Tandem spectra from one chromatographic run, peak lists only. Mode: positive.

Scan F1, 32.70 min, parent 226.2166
# m/z	rel. int.
167.1460	1000
208.1625	512
166.1408	428
86.1203	278
209.2481	200
191.1818	60
168.0650	59
155.1507	52
137.1606	40
156.1647	34
122.1587	32
126.0480	28
180.1833	25
143.0528	24
123.9698	24
142.1447	24
113.9197	23
194.1057	21
138.1419	17
184.1091	17
139.0050	16
128.0499	16
111.0536	14
109.1142	13
197.1814	12
190.1765	12
165.2061	12

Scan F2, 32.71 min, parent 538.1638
# m/z	rel. int.
104.1071	1000
301.0587	800
417.0345	795
299.0614	706
149.0448	521
283.0481	442
281.0511	382
300.0622	313
361.0258	188
282.0517	187
167.0554	183
505.1054	165
346.9738	159
184.0730	136
151.0413	133
416.0362	122
415.0354	103
223.0651	85
343.0148	82
359.0275	74
150.0435	71
221.0848	69
344.9748	53
239.0941	49
225.0581	48
360.0283	47
169.0514	45
345.9774	42

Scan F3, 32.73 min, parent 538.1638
# m/z	rel. int.
521.2138	1000
505.2235	321
283.0869	91
281.0869	70
519.8845	42
504.6095	38
282.1589	28
478.4769	11

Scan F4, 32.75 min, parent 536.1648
# m/z	rel. int.
299.0617	1000
281.0511	586
149.0448	498
415.0365	437
344.9762	210
359.0286	172
167.0554	158
223.0634	103
221.0841	102
341.0179	76
239.0947	68
104.1071	58
326.9651	43
225.0428	35
503.1075	25
355.0694	25
240.0992	22
184.0731	19
147.0656	17
181.0258	16
297.0824	15

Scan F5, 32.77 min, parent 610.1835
# m/z	rel. int.
355.0698	1000
285.0096	285
221.0841	248
299.0617	216
239.0947	164
149.0448	161
281.0511	115
415.0363	107
400.9847	103
418.9953	76
344.9762	57
167.0554	54
225.0430	28
266.9989	27
373.0807	21
489.0540	19
359.0288	12

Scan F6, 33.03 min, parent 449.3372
# m/z	rel. int.
431.3758	1000
389.4427	286
432.4212	143
393.3406	133
433.2444	85
361.3499	55
421.4155	52
376.3252	49
417.5085	46
137.0837	43
406.0912	39
359.4255	39
419.4479	34
387.0281	32
306.9851	31
318.2914	30
284.8889	30
333.3744	29
440.3434	29
229.1438	29
317.3630	28
193.1638	28
404.9261	27
123.1381	26
390.4044	25
207.1344	24
323.2943	24
377.4627	24

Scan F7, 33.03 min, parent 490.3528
# m/z	rel. int.
324.3239	1000
273.1159	222
165.0954	222
133.0851	219
165.8285	218
171.9624	207
97.0646	199
485.0096	198
347.1906	195
120.0276	190
296.9271	168

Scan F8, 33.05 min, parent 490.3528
# m/z	rel. int.
473.4283	1000
472.5594	317
455.3418	170
329.2742	98
273.1624	96
434.3654	65
151.1862	46
430.3775	35
454.2259	30
347.2536	27
406.2295	24
399.8774	23
403.2726	23
371.0302	22
429.4383	21
427.3165	16
402.2722	16
405.2097	16
433.4243	16
413.4673	15
381.3767	15
446.5031	15
462.9883	13
437.2415	13
362.3423	11
181.1792	10
410.4005	10

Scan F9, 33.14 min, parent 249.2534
# m/z	rel. int.
132.1500	1000
118.1001	299
231.2218	132
161.1403	20
207.2388	14
193.2258	14
232.1334	12

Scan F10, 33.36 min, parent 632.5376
# m/z	rel. int.
520.5134	1000
519.5328	531
477.4599	137
614.5134	42
617.6810	34
521.4250	29
560.6725	26
364.3317	25
615.5142	23
475.7176	19
572.5796	19
503.4962	18
363.3702	16
365.3581	15
574.5656	14
547.4489	13
502.5559	11
588.7988	11

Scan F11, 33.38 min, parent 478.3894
# m/z	rel. int.
460.3205	1000
461.4431	674
420.3220	152
418.4963	126
433.4320	109
381.3562	107
442.6970	96
405.3705	86
446.4434	80
417.4974	79
443.3970	78
404.3206	78
421.4967	77
419.1974	76
365.3716	73
462.4647	71
377.2943	67
393.3851	60
255.2470	58
371.1079	57
322.7762	53
390.4282	51
431.2803	51
400.4684	46
236.0045	41
425.2827	41
310.2990	40
319.2399	39

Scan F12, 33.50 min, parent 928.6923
# m/z	rel. int.
227.1658	1000
911.8783	109
359.2731	77
271.1842	50
911.1407	30
228.1684	21
255.2707	20
315.3839	16
685.5929	15
870.9441	14
808.8402	13
893.5068	13

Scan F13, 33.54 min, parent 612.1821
# m/z	rel. int.
357.0674	1000
355.0698	661
356.0701	391
285.0095	371
221.0840	323
149.0448	285
287.0067	274
299.0618	235
239.0944	215
301.0586	200
286.0095	167
402.9823	145
420.9927	130
223.0808	118
281.0510	115
417.0346	108
300.0622	102
167.0554	99
283.0484	96
241.0911	95
222.0846	84
346.9739	70
240.0952	65
151.0419	64
400.9836	60
282.0523	56
344.9768	48
225.0434	46

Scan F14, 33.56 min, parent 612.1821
# m/z	rel. int.
357.0807	1000
355.1018	593
356.0794	332
595.5059	108
594.6819	95
579.1928	85
373.1133	69
221.0517	46
281.0497	44
593.5150	43
597.6913	31
371.1170	30
282.1253	29
283.1049	27
223.1104	26
556.5378	24
372.1572	18
269.0646	17
552.4905	17
358.2439	15
266.9705	13
549.5413	13
222.1465	12
417.1226	12
419.4059	11
536.5098	11
527.3584	11
255.2774	10

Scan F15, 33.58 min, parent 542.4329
# m/z	rel. int.
542.4314	1000
342.3271	490
341.3242	484
123.1169	265
340.3211	236
124.1202	156
301.2929	40
284.2664	33
302.2949	28
300.2892	24
283.2630	24
285.2694	24
125.1237	22
367.3405	22
368.3449	21
242.1472	12
424.4058	12
488.0685	7
241.1434	7
366.3376	6
284.1835	6

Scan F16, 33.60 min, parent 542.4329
# m/z	rel. int.
341.3638	1000
342.3482	625
340.3536	467
284.3179	49
301.3234	47
423.4853	36
524.4163	31
300.3728	30
283.2843	29
123.1366	29
525.4688	28
343.2586	19
368.4507	18
242.1526	14
124.1392	14
241.1677	13
507.5104	12
499.4911	11

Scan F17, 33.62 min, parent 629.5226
# m/z	rel. int.
517.4755	1000
543.5788	232
431.3680	211
518.4749	111
487.4704	90
611.5668	72
599.6188	69
475.5243	64
461.4196	57
612.4683	39
476.5811	39
364.3531	28
594.0063	23
500.5570	23
528.5725	20
544.5489	19
614.6983	18
573.5292	16
502.6087	15
557.5388	14
501.5589	12
571.4149	12

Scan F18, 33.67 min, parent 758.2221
# m/z	rel. int.
184.0733	1000
299.0619	767
359.0285	553
149.0448	473
281.0511	407
415.0366	286
221.0842	279
355.0701	251
225.0428	239
341.0175	229
344.9763	189
239.0947	183
167.0554	146
285.0094	144
429.0887	62
475.0037	34
326.9643	29
223.0629	28
574.4773	24
400.9853	22
124.9996	20
207.0317	19
266.9976	19
147.0649	17
324.9868	17
418.9977	16
295.1024	14
283.2636	12

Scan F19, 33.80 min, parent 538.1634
# m/z	rel. int.
301.0586	1000
417.0345	880
299.0615	835
104.1071	831
149.0448	593
283.0481	466
281.0511	422
300.0621	340
361.0256	205
282.0511	196
167.0555	179
346.9737	173
151.0416	169
505.1057	166
416.0362	156
415.0356	125
184.0730	123
221.0839	114
223.0639	104
343.0163	97
150.0435	73
477.2726	69
359.0263	67
344.9745	60
225.0593	60
167.9797	53
239.0945	50
241.0914	41

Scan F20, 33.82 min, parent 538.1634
# m/z	rel. int.
521.1891	1000
505.1816	341
283.0758	113
281.1211	65
282.1226	30
477.4543	27
522.2211	17
478.3775	14
506.1993	12

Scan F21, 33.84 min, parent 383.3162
# m/z	rel. int.
267.2738	1000
365.3797	699
323.3629	230
97.1109	174
249.3087	163
109.0543	142
123.1495	134
285.3296	131
137.1398	131
111.0828	130
95.0771	116
355.4138	113
366.4212	105
347.3873	98
354.3940	75
327.3369	66
295.1824	66
341.3314	62
325.2509	58
253.1649	50
322.6831	46
337.3690	42
153.2024	41
125.1510	39
281.1209	37
179.1979	32
311.2840	31
239.2551	29

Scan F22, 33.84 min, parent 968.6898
# m/z	rel. int.
227.2002	1000
283.2629	262
171.1377	251
199.1688	76
255.2313	71
111.0441	27
133.0863	11
155.0704	11

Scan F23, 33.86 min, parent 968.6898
# m/z	rel. int.
227.1260	1000
283.2507	542
951.7681	289
255.2710	121
843.7107	115
950.8656	94
805.5854	86
883.5480	76
899.8147	71
911.3239	69
933.8438	67
842.6584	64
284.3472	55
867.6243	54
599.8022	53
496.3977	50
909.1072	49
819.6266	49
905.9192	47
910.0314	47
228.1083	43
428.9296	42
371.4058	41
917.6923	40
787.6078	38
684.5604	38
932.7930	37
815.7012	35

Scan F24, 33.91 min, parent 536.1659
# m/z	rel. int.
299.0617	1000
281.0511	541
149.0448	493
415.0364	437
344.9762	218
359.0285	161
167.0554	159
223.0635	101
221.0840	96
341.0177	73
239.0948	66
225.0426	36
326.9653	33
503.1062	27
355.0697	27
147.0656	18
297.0821	15
283.0299	12
104.1070	10

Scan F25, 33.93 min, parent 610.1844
# m/z	rel. int.
355.0696	1000
285.0095	286
221.0840	250
299.0616	214
239.0946	172
149.0448	157
281.0511	119
400.9844	109
415.0363	95
418.9949	75
344.9760	52
167.0553	49
225.0429	28
266.9988	25
489.0562	21
373.0807	19
359.0291	14
268.9784	13

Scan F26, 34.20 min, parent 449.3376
# m/z	rel. int.
431.4718	1000
389.4278	214
433.1407	121
432.4157	116
413.4662	108
391.3788	104
335.4099	64
417.4922	63
393.3525	47
403.3976	44
305.2826	44
327.2969	41
361.4446	40
109.1328	40
123.1324	38
377.4673	34
421.4586	33
347.1941	32
205.2520	31
374.8072	30
364.0192	29
407.4139	27
363.3513	27
390.1908	26
153.1216	26
414.4243	25
319.3960	25
405.4843	25

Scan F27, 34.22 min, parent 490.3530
# m/z	rel. int.
473.3717	1000
472.5128	184
455.3695	172
329.2888	106
151.1324	71
454.7561	64
432.4409	49
378.4040	43
434.3861	28
481.4429	28
471.3530	22
431.3720	22
430.3461	19
437.3783	19
405.2064	15
406.2231	14
456.3301	14
474.3756	12
209.2007	11
446.3472	11
347.3133	11

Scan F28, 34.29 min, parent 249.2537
# m/z	rel. int.
132.0803	1000
118.1317	284
231.2527	124
189.1719	23
151.0880	15
193.2260	14
179.1747	14
203.2371	13
191.2161	11

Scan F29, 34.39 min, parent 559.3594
# m/z	rel. int.
503.4234	1000
541.4744	780
542.6002	269
501.5207	237
499.3990	173
502.4706	163
527.5893	132
447.3437	115
550.7281	92
429.2815	77
524.5054	75
427.3306	68
465.5675	63
371.1703	63
456.5463	61
475.3316	59
405.3627	58
504.5068	51
500.6721	50
393.7099	49
483.4698	48
453.4586	48
471.3906	43
531.6505	43
293.1255	43
357.3980	41
367.4390	41
433.4521	40

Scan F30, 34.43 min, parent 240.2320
# m/z	rel. int.
181.1873	1000
222.1914	352
164.1263	149
180.1815	144
223.2349	143
141.1592	100
194.2287	67
205.1391	53
198.1991	39
183.1583	35
133.1190	33
151.1849	29
156.1384	27
142.0620	25
168.2160	23
98.9920	21
208.2587	20
177.2164	19
126.0942	19
204.2546	19
140.0585	16
198.8604	16
209.2214	16
149.1728	14
147.1315	14
98.1362	14
144.1164	13
124.0921	13

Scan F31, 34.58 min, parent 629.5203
# m/z	rel. int.
629.5220	1000
517.3973	366
431.3366	186
543.4613	73
475.3990	71
461.3350	25
487.3991	24
363.2737	16
614.4993	16
500.4062	11
557.4784	10
364.2823	9
556.4693	8
555.4619	6
444.3441	6
388.2823	5
98.0967	5
140.1069	5

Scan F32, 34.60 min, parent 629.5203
# m/z	rel. int.
517.5175	1000
431.4441	203
543.6013	163
487.5208	86
475.5259	63
461.4641	50
364.3600	32
599.6218	20
614.7037	14
500.5098	14
573.6070	12

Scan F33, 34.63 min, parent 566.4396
# m/z	rel. int.
548.5511	1000
549.5444	918
369.3883	617
506.7383	256
531.4912	249
508.5267	143
511.4926	123
466.3298	121
507.5422	113
366.3425	113
490.5123	106
481.4536	104
530.5402	91
547.7320	86
534.0969	85
523.4502	84
493.4264	75
532.5417	75
517.5329	70
521.3740	69
557.6139	64
465.4166	64
505.5805	63
513.5357	59
461.1467	59
495.6067	58
443.5262	57
424.1715	56

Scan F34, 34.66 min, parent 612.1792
# m/z	rel. int.
357.0672	1000
285.0095	954
149.0448	709
287.0067	699
355.0695	583
221.0841	544
299.0615	432
356.0699	394
286.0095	377
301.0587	373
239.0947	370
402.9822	277
420.9922	215
281.0508	207
223.0798	205
167.0555	193
283.0485	168
300.0623	161
241.0914	155
597.4960	149
151.0415	139
222.0847	138
346.9743	128
344.9763	121
240.0947	107
417.0339	93
401.9847	92
400.9820	88

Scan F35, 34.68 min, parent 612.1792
# m/z	rel. int.
357.1579	1000
355.1124	603
356.1577	399
579.2109	106
595.4323	96
594.6929	63
373.1376	62
593.7750	55
221.1401	50
281.1422	48
597.6404	43
283.1805	36
371.3020	34
556.6318	32
222.1713	29
223.0851	28
358.1418	25
577.6493	21
372.2992	21
269.1673	20
282.1154	20
417.1689	15
555.5175	14
567.5482	13
491.2161	13
267.1439	13
576.8406	12
580.3722	12

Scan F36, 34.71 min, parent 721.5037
# m/z	rel. int.
184.0732	1000
571.4101	60
188.1376	55
483.2174	52
143.9571	51
417.9755	49
223.8792	47
538.5121	47
135.8211	46
155.9943	44
482.9580	42
378.8417	42
145.0344	39

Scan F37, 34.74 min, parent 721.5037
# m/z	rel. int.
571.4668	1000
703.7186	488
663.6790	340
703.0613	277
607.0719	251
661.6194	236
609.8802	197
662.7640	181
623.6036	178
633.5347	152
677.7130	150
704.6138	148
647.5057	139
183.9730	135
636.0159	125
689.3201	123
365.2804	107
597.9436	103
645.7109	97
697.4041	84
685.6438	80
621.1359	76
687.5139	75
660.9987	75
659.4189	74
691.5187	73
677.0933	71
515.5237	70

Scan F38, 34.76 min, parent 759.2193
# m/z	rel. int.
184.0732	1000
299.0617	300
149.0448	210
359.0280	192
300.0620	165
416.0366	155
281.0509	144
360.0287	130
415.0360	112
221.0838	103
225.0424	102
356.0699	94
282.0511	92
355.0697	91
239.0944	73
341.0173	70
167.0555	63
342.0176	56
285.0106	49
430.0906	44
222.0848	43
185.0765	42
150.0437	34
345.9758	32
344.9752	31
226.0436	28
429.0882	28
240.0955	25

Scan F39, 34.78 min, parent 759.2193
# m/z	rel. int.
504.2646	1000
281.1082	744
430.1217	528
184.0105	475
282.1120	455
503.1849	412
429.1753	312
741.6824	154
355.1458	144
356.1383	137
740.9122	129
342.0352	108
341.0585	84
416.1389	73
415.1210	65
742.4412	56
300.0412	49
699.4658	43
299.1233	40
674.4236	35
716.6599	34
266.9204	33
685.6097	33
643.4856	30
722.9626	30
184.9703	29
283.3068	28
721.5604	26

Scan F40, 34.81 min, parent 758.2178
# m/z	rel. int.
184.0731	1000
299.0615	647
149.0448	532
359.0282	450
281.0510	366
225.0426	293
221.0840	243
344.9758	234
341.0173	192
285.0095	170
167.0551	168
239.0946	158
415.0360	121
355.0692	112
124.9996	43
326.9650	34
324.9873	32
223.0638	26
400.9873	24
283.0296	20
147.0650	17
266.9980	16
342.9944	16
460.9521	14
207.0315	14
418.9978	14
227.0248	13

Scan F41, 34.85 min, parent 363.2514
# m/z	rel. int.
247.0955	1000
345.3490	913
99.1328	277
149.0827	238
265.2101	217
346.3011	214
209.2364	174
327.3607	129
307.1516	113
279.3223	102
321.3171	72
305.2952	70
303.3220	68
195.1551	67
317.2859	65
291.3120	59
235.2608	56
137.1627	53
123.1562	53
319.3009	49
219.2699	43
237.2669	43
289.2816	42
233.2539	41
335.3423	41
165.1947	36
331.2944	35
287.3014	33

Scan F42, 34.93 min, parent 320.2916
# m/z	rel. int.
302.1639	1000
303.2240	623
208.2330	259
193.2360	198
209.1268	165
276.3037	119
235.1024	118
211.1240	113
284.2245	109
263.3142	105
219.1227	96
234.1063	84
237.2490	82
165.2058	61
266.2663	60
278.2835	56
175.1896	55
125.1361	54
94.9240	53
246.2265	52
180.1291	47
212.2574	45
283.3257	42
285.1349	41
111.0912	41
170.0646	40
293.2856	37
159.0936	36

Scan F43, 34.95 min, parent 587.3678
# m/z	rel. int.
569.3953	1000
527.5304	304
570.4618	213
529.5480	184
457.4596	145
531.5033	123
449.6788	118
545.6559	114
485.4557	105
515.5733	105
369.2113	99
511.5548	94
341.6555	93
451.4360	92
578.6914	85
513.4858	82
487.2560	80
507.2469	75
397.4260	73
525.5342	72
555.2690	69
497.6526	68
441.2574	66
325.2285	62
399.4451	60
551.6478	59
543.5532	57
552.6663	57

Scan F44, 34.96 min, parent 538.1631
# m/z	rel. int.
301.0585	1000
299.0614	847
149.0447	808
417.0346	589
283.0480	501
281.0508	476
346.9736	384
300.0621	358
167.0553	264
104.1070	243
151.0413	241
361.0255	201
282.0513	183
344.9752	141
150.0436	120
221.0838	97
223.0648	96
345.9763	89
343.0141	86
415.0356	83
359.0287	81
416.0356	81
239.0947	73
328.9630	65
360.0292	60
225.0567	58
184.0727	58
169.0515	54

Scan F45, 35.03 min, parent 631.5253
# m/z	rel. int.
631.5283	1000
519.4023	205
518.3994	103
433.3418	70
432.3387	62
545.4675	47
477.4049	37
476.4005	29
431.3353	19
517.3945	12
489.4046	12
616.5033	12
544.4653	11
364.2765	10
463.3379	9
365.2815	8
488.4040	7
462.3368	6
558.4802	6
363.2729	6
475.3996	6
502.4112	5
559.4838	5

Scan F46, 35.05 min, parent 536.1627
# m/z	rel. int.
299.0617	1000
149.0448	575
281.0511	532
344.9761	332
167.0554	191
415.0363	174
359.0286	146
221.0841	107
223.0635	81
225.0428	76
341.0178	67
239.0950	64
326.9654	62
355.0697	28
147.0657	25
283.0306	17
399.0046	14
285.0092	12
324.9861	10

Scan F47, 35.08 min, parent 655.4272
# m/z	rel. int.
599.4480	1000
637.7167	908
638.5182	755
597.5707	408
636.8367	322
595.4238	314
543.4003	245
567.5042	226
619.5515	217
529.5699	200
485.5207	200
535.9434	181
643.6553	172
253.3032	171
525.4121	162
581.6129	158
447.8280	143
505.5032	134
385.4104	133
541.4041	118
399.3042	115
571.4064	113
369.3910	104
469.4951	104
439.3661	100
513.5009	100
370.3596	99
548.5994	98

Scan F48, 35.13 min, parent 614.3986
# m/z	rel. int.
91.0543	1000
357.0675	317
129.0545	253
359.0647	201
385.2947	182
111.0441	162
475.3991	149
105.0335	134
358.0669	127
133.0859	119
227.1997	70
356.0708	69
355.0681	64
239.2368	60
221.0842	50
223.0802	49
287.0049	47
301.0576	41
201.0910	40
367.2839	40
140.1431	40
251.0900	38
419.0296	37
502.4063	37
241.0914	30
149.0445	27
417.0342	27
171.0807	27

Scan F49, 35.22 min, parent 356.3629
# m/z	rel. int.
338.3577	1000
339.2497	630
296.2831	281
269.0920	239
268.1034	202
267.0994	109
297.2325	90
328.4054	90
340.1461	75
295.2891	74
282.3128	62
314.3412	59
257.1340	52
270.3396	50
321.3362	49
104.0967	41
213.1054	41
256.1583	38
348.2237	38
255.2193	38
226.2889	38
298.2004	38
98.9330	36
183.1873	35
238.2138	35
311.1966	33
299.2547	30
151.1935	28

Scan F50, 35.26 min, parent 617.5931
# m/z	rel. int.
227.2001	1000
255.2314	962
199.1685	191
283.2624	172
133.0858	112
111.0437	60
99.0438	52
256.2352	52
277.2155	47
302.1235	42
123.1157	41
605.0253	41
113.9293	38
150.8991	37
493.7370	36
98.0075	36
170.8987	35
160.8084	34
152.8973	31

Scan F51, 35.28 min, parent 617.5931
# m/z	rel. int.
600.5198	1000
599.6002	843
255.2880	468
557.4900	329
559.4316	304
320.3429	303
573.5370	205
533.3042	204
443.1959	179
543.4260	142
593.4748	136
555.4319	136
561.4440	136
450.7592	123
387.4431	116
340.8316	114
525.3747	112
487.4722	106
589.7662	103
434.7483	102
532.3453	100
413.0035	100
503.5776	100
529.4797	99
353.3830	92
431.6950	92
505.4889	91
476.9825	86

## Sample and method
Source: Homo sapiens
Instrument: LTQ Orbitrap Velos
Treatment: icMERS-CoV infection
Time: 48 h
Material: primary lung fibroblasts
Method: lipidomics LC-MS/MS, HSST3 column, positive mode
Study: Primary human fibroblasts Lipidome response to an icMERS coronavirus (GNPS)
